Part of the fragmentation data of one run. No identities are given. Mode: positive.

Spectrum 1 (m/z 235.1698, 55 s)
strong (>30%): 177.0573 179.1098 213.9229 235.1692
medium (5-30%): 84.9607 88.0225 90.9776 118.0875 155.9765 169.0427 172.9546 183.9138 194.9460 196.0628 201.9254 203.9402 212.9487 214.2378 219.9377 230.9599 231.9364
weak (<5%): 149.0608

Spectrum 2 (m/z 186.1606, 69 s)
strong (>30%): 84.9599 88.0217 90.9478 105.9348 123.9455 128.9510 146.9633 163.9406 164.9835 181.9510
medium (5-30%): 83.0864 102.9715 113.9651 116.9531 118.9439 118.9687 119.9755 122.9629 131.9761 135.9455 136.9549 153.9581

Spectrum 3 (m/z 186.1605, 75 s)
strong (>30%): 84.9599 88.0216 90.9477 105.9349 123.9455 128.9508 163.9406 164.9833 181.9508
medium (5-30%): 102.9714 113.9650 116.9529 118.9442 118.9674 119.9753 122.9619 125.9627 135.9456 136.9533 146.9616 153.9560 163.0041

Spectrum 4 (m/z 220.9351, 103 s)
strong (>30%): 90.9768 119.0493 163.0391 163.0755 178.1228
medium (5-30%): 91.0543 118.0424 135.0442 174.9872 176.9831 199.9996
weak (<5%): 84.9607 145.0660 198.0037

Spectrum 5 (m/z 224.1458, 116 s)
strong (>30%): 84.9599 113.9638 141.9586 143.9971 155.9748 159.9692 162.0074 165.0569 177.9562 200.9729 224.1485
medium (5-30%): 93.0709 101.9507 102.9716 121.0662 131.9743 160.9893 161.9702 165.0436 174.9952 180.0210 184.9716

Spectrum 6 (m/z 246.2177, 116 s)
strong (>30%): 124.0870 156.1384 184.1333
medium (5-30%): 185.1373
weak (<5%): 84.9604 125.0915 157.1438

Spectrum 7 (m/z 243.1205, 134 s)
strong (>30%): 197.0152 243.1205
medium (5-30%): 84.9606 105.0343 162.0096 215.0268 220.9086
weak (<5%): 85.9971 127.1305 145.9142 179.0023

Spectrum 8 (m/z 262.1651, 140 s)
strong (>30%): 90.9767 221.1262 240.9096
medium (5-30%): 84.9604 105.0341 194.1170 198.0201 220.9376 222.1303 222.9010 237.9111
weak (<5%): 91.0555

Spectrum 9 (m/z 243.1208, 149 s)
strong (>30%): 197.0121 243.1205
medium (5-30%): 84.9604 105.0345 162.0093 179.0019 215.0257 220.9962
weak (<5%): 93.0712 98.9333 113.0606 163.0042 198.0174 203.1182 234.9384

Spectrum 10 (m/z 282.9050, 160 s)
strong (>30%): 197.0120 215.0230
medium (5-30%): 84.9604 179.0033 220.0314 238.0420 260.9363
weak (<5%): 89.0606 93.0708 95.0861 133.0872 206.7572 249.7783

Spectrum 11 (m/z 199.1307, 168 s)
strong (>30%): 125.0027 128.9507 135.9454 146.9614 158.9614 199.1304
medium (5-30%): 88.9685 90.9486 97.0086 100.0756 106.9920 107.9503 125.9609 131.9742 140.0721 149.9865 153.9561 158.0028 159.9713 176.0133 176.9739 176.9846

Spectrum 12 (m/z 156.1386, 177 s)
strong (>30%): 97.0077 106.9920 125.0025
medium (5-30%): 78.9978 84.9598 90.9484 97.9913 112.0771 113.9649 114.9667 115.9642 116.0032 131.9758 133.9745
weak (<5%): 130.0637

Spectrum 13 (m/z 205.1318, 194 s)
strong (>30%): 166.0500
medium (5-30%): 113.9652 116.0541 141.9799 147.0805 178.1228 205.1315

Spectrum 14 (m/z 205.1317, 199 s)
strong (>30%): 166.0500
medium (5-30%): 141.9781 147.0806 178.1231 205.1345
weak (<5%): 113.9649

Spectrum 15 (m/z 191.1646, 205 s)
strong (>30%): 105.9642 107.9599 116.9662 128.0193 133.0650 139.9821 165.0637 167.9795
medium (5-30%): 80.9458 105.0710 129.0216 140.0310 146.0317 149.9550 151.9518 154.9709 167.9648 168.0264 168.9806 169.9624
weak (<5%): 100.0254 169.9754

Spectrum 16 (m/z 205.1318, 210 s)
strong (>30%): 166.0499
medium (5-30%): 107.0610 113.9639 116.0541 141.9780 147.0803 148.0890 178.1224 205.1342

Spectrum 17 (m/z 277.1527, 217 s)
strong (>30%): 141.0911 250.1412 277.1519
medium (5-30%): 80.9480 90.9775 99.0803 113.0596 149.0253 201.1121 213.9257 230.9603 251.1438
weak (<5%): 84.9604 219.0603

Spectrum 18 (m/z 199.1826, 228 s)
strong (>30%): 128.9508 146.9614 158.9615 199.1806
medium (5-30%): 83.0866 88.9686 100.0757 106.9931 107.9516 115.9806 125.0026 125.9624 131.9743 135.9454 149.9868 153.9561 155.9760 158.0029 159.9712 176.9743 177.9818
weak (<5%): 133.9910

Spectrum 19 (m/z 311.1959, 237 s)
strong (>30%): 167.1182 185.1286 227.1395 248.9003 266.9111
medium (5-30%): 84.9600 107.0612 148.0892 150.0925 168.1234 174.9019 189.1152 192.9138 204.9359 210.9242 220.9062 238.9195 251.1786 260.9357 288.9326
weak (<5%): 124.0879 230.1431

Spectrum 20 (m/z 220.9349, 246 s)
strong (>30%): 90.9767 119.0493 178.1227
medium (5-30%): 91.0553 135.0459 163.0415 163.0776
weak (<5%): 116.0030 157.9752 174.9866

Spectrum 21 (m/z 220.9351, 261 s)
strong (>30%): 90.9767 119.0492 178.1227
medium (5-30%): 91.0551 135.0455 149.0237 163.0391 163.0778
weak (<5%): 84.9606 111.9691 134.0144 157.9752 199.9983

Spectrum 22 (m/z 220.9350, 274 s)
strong (>30%): 90.9767 119.0492 163.0392 178.1227
medium (5-30%): 91.0551 135.0458 163.0754
weak (<5%): 157.9757 161.0612 180.0669

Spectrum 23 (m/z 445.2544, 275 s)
strong (>30%): 105.0712 188.1435 206.1572
medium (5-30%): 80.9485 117.9814 119.0862 133.0662 161.1341 164.1449 179.1449 189.1490 207.1585 232.9302 266.1773 331.0502 368.2121
weak (<5%): 210.1822

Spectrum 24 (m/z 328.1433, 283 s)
strong (>30%): 90.9768 98.9842 165.0072 174.9915 193.0020
medium (5-30%): 124.0881 128.9874 129.9893 146.9966 165.1156 183.0183 207.1240 220.9384 240.9139 287.1188 305.1275
weak (<5%): 156.0674 183.7845 212.1300 254.1416 281.9038 306.1342

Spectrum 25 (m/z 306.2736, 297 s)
strong (>30%): 268.2997 306.2732
medium (5-30%): 90.9777 269.3033
weak (<5%): 80.9485 145.1025 156.1763 158.1920 220.9092 228.7769 268.2731 270.3083

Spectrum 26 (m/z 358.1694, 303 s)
strong (>30%): 335.1523 353.1701
medium (5-30%): 149.0596 317.1476 335.1152 336.1550 354.1728

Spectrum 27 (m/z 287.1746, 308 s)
strong (>30%): 90.9768 105.0335
medium (5-30%): 83.0495 85.0659 106.0377 107.9676 124.0883 156.1044 165.1137 166.0999 171.0822 174.1141 184.8916 204.1048 213.1307 220.9382 227.1456 269.1935
weak (<5%): 80.9486 82.9458 90.0556 209.1353

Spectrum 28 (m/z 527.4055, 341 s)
strong (>30%): 184.0607 238.1073 239.1107 296.1850
medium (5-30%): 89.0606 133.0874 138.0567 156.0677 182.0475 202.0733 210.1162 222.1161 236.1278 240.1240 254.1386 256.1198 268.1225 294.1732 310.2035 314.2001 370.2655 487.2903

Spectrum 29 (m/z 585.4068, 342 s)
strong (>30%): 235.1328 281.1375 421.2561
medium (5-30%): 89.0597 133.0858 171.0654 189.1279 216.1390 217.1226 234.1487 245.1210 262.1436 263.1272 280.1540 282.1462 317.1855 335.2022 337.2004 354.2287 422.2593
weak (<5%): 219.1384 447.3470

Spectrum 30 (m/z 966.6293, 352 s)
strong (>30%): 259.1691
medium (5-30%): 203.1066 219.1018 260.1725
weak (<5%): 163.0392 219.1743

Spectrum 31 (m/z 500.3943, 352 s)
strong (>30%): 223.0967 241.1071
medium (5-30%): 131.0873 137.0598 167.1069 177.0935 195.1016 205.0859 224.0999 241.0837 242.1103
weak (<5%): 149.0981 196.1078 223.0765 447.3554

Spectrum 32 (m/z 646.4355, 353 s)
strong (>30%): 646.4291
medium (5-30%): 216.1386 225.1124 234.1488 244.1332 257.1020 262.1435 280.1539 285.1327 414.2617 474.2824 586.4082 587.4114
weak (<5%): 189.1300 197.1537 277.2158 302.1363 337.2367 397.2591 475.2867 526.3874 534.3040

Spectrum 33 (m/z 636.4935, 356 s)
strong (>30%): 223.1440 251.1387 269.1493 289.1905 311.1594 317.1857 335.1961 363.2642 381.2749 423.2852
medium (5-30%): 177.1386 205.1338 205.1698 262.1796 290.2011 318.1893 336.1998 353.2074 441.2954 465.3319 553.4213 577.4578

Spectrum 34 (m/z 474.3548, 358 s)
strong (>30%): 251.0466 307.1086 363.1718 474.3552
medium (5-30%): 155.0703 169.0495 169.0882 173.0811 183.0652 197.0809 215.0914 252.0500 308.1120 362.2314 364.1757 419.2336
weak (<5%): 127.0769 151.0774 251.0230 285.2119 363.1283 447.3551

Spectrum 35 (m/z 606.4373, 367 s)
strong (>30%): 217.1226 258.1487 276.1591 322.1649 336.1803 434.2903 606.4373
medium (5-30%): 149.0963 172.1145 189.1275 190.1257 216.1386 233.1288 235.1328 259.1521 277.1625 304.1536 323.1678 337.1832 364.1752 435.2923 494.3189

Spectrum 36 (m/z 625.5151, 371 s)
strong (>30%): 192.1384 264.1229 265.1263 282.1330 338.1959
medium (5-30%): 89.0605 157.1246 163.1136 190.1225 218.1201 236.1318 283.1367 339.2034 447.3548
weak (<5%): 85.1020 107.0499 150.0932 165.1288 193.1440 225.0792 264.0970

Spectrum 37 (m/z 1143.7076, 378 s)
strong (>30%): 219.1745 1143.7094
medium (5-30%): 89.0604 163.1132 220.1814
weak (<5%): 87.0450 163.1006 303.3313 439.9664 623.3931

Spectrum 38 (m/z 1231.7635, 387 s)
strong (>30%): 219.1746
medium (5-30%): 203.1459 220.1775 259.1689 260.1729 261.1795 301.1772 369.2042 370.2146 413.2306 427.2455 631.3987 703.4207 733.4425 937.5660 938.5875 994.6116 1157.6976 1158.6958 1198.7620 1199.7689 1231.7678

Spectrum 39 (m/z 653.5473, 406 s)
strong (>30%): 192.1383 264.1228 282.1331
medium (5-30%): 107.0492 150.0913 163.1118 165.1276 168.1019 190.1225 193.1416 218.1177 236.1281 265.1261 283.1365 447.3468
weak (<5%): 121.0648 191.1260 238.1442 262.1069

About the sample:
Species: Zea mays
Mass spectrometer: Q-Exactive
Preparation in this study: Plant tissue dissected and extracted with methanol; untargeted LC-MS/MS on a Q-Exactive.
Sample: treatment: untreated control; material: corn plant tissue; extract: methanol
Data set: Corn-Bacillus Interaction V
Repository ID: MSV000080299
